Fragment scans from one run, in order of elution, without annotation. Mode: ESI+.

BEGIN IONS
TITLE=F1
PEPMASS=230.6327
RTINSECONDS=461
219.0899 100
201.0805 67
183.0695 61
149.0123 23
131.0023 14
116.9868 11
112.9899 20
98.9787 8
END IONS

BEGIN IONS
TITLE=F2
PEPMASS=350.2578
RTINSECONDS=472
332.2211 19
331.2155 100
314.2085 6
313.2720 11
313.2056 53
296.1968 8
295.1932 31
240.1495 5
239.2379 6
223.0478 26
167.0225 20
149.0115 42
131.0018 57
121.0322 5
112.9914 6
112.0284 13
95.0856 7
85.1023 5
END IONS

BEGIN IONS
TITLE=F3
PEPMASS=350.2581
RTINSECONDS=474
332.2178 23
331.2145 100
314.2077 13
313.2697 6
313.2054 58
296.1986 6
295.1951 40
223.0480 34
209.0773 6
193.0864 5
167.0228 22
149.0130 39
131.0014 60
123.0804 7
112.9903 13
112.0291 34
95.0875 11
81.0688 7
END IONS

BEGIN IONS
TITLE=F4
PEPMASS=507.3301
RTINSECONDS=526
507.3275 100
505.3853 7
364.2172 8
363.2136 42
349.2366 18
342.2365 8
341.2322 18
328.2564 14
327.2511 34
279.1569 7
255.1583 18
223.0991 8
209.0823 9
182.0892 7
181.0828 62
137.0587 10
127.1119 30
123.0426 11
END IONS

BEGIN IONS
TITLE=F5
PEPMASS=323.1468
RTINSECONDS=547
323.1475 89
321.1669 25
284.2943 100
237.1137 23
233.8982 22
123.0814 22
85.1024 21
85.0287 24
END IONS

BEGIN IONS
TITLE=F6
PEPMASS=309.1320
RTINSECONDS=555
309.1357 84
307.1498 70
249.1111 48
181.0817 100
130.1242 46
123.0413 57
121.0619 66
95.0855 50
END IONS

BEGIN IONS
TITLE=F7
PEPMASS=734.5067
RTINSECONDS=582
328.2562 19
327.2532 100
127.1120 23
END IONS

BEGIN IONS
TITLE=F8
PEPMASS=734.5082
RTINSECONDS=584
328.2564 21
327.2533 100
265.1418 4
184.0735 6
127.1116 21
END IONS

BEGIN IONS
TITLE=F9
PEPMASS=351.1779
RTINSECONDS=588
349.2713 32
349.1678 33
293.1394 56
284.2958 100
275.1606 25
235.1323 27
221.0800 32
209.0786 24
193.0821 35
181.0829 50
163.0725 23
159.1155 24
137.0978 27
123.0840 42
123.0409 35
86.0975 77
85.1003 32
END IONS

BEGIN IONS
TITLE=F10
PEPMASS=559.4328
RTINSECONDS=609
356.2874 24
355.2841 100
328.2552 10
327.2537 49
155.1436 15
128.1151 5
127.1115 33
109.1017 5
END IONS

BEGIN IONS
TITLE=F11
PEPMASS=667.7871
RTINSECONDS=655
667.7875 100
621.4182 5
563.3758 6
496.3295 7
467.3038 5
447.2934 7
438.2874 6
409.2661 6
389.2526 5
380.2464 4
329.1588 5
255.1206 6
237.1080 7
209.0777 5
197.0770 5
181.0836 7
137.0585 5
123.0418 9
END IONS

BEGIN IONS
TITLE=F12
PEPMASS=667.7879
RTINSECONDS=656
667.7869 100
563.3734 5
505.3349 5
447.2875 4
438.2869 4
389.2490 6
329.1569 5
323.1453 4
255.1201 5
237.1087 4
223.0921 4
209.0788 4
197.0789 5
195.0982 5
181.0842 8
179.1036 4
137.0570 7
123.0420 11
END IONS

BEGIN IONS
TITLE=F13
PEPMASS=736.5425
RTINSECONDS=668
417.2100 9
385.1868 10
341.1559 9
329.1577 11
255.1207 22
253.1039 8
239.0905 11
237.1107 10
223.0935 13
209.0784 15
207.0984 9
197.0782 25
195.0995 19
181.0825 20
137.0584 22
123.0417 23
75.0985 10
74.0975 100
END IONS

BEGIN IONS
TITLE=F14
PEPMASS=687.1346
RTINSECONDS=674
687.1354 100
685.4348 74
679.4610 4
621.4188 4
505.3359 4
447.2938 4
385.1840 4
380.2493 4
341.1581 5
329.1578 6
255.1213 7
209.0790 4
197.0806 4
195.0996 4
193.0821 3
181.0847 8
137.0580 6
123.0422 13
END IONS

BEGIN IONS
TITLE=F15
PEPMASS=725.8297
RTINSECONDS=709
725.8302 100
679.4611 4
467.3076 3
447.2916 4
438.2856 4
409.2657 4
267.1215 4
255.1214 5
253.1056 4
251.1272 4
237.1099 4
209.0770 4
197.0782 6
195.0981 3
181.0842 5
163.0728 3
137.0575 7
123.0417 11
END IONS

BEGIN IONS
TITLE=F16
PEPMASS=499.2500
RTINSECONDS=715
369.1864 16
309.1670 21
295.1503 22
255.1189 28
253.1046 20
251.1255 20
237.1084 35
235.1315 20
223.0931 23
209.0774 36
197.0792 24
195.0993 33
193.0839 24
181.0827 36
177.0891 20
137.0576 29
123.0419 100
121.0633 22
END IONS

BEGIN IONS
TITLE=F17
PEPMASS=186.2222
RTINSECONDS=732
158.9563 7
150.9576 20
148.9619 34
132.9665 7
130.9519 8
128.9632 13
126.9676 39
119.9706 6
118.9674 48
117.9744 7
116.9723 100
116.9515 10
115.9633 9
114.9561 9
102.9555 8
100.9569 11
98.9622 20
END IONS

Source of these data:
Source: Homo sapiens
Acquired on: maXis
Preparation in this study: Stool swabs extracted in 1:9 water:ethanol overnight at -20 C; milk extracted with methanol (1:4), resuspended in 1:1 methanol:water. C18 UHPLC, Bruker maXis HD qToF, positive mode MS/MS.
Method: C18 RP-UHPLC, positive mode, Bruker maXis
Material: milk feed
Clinical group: preterm infant
Project: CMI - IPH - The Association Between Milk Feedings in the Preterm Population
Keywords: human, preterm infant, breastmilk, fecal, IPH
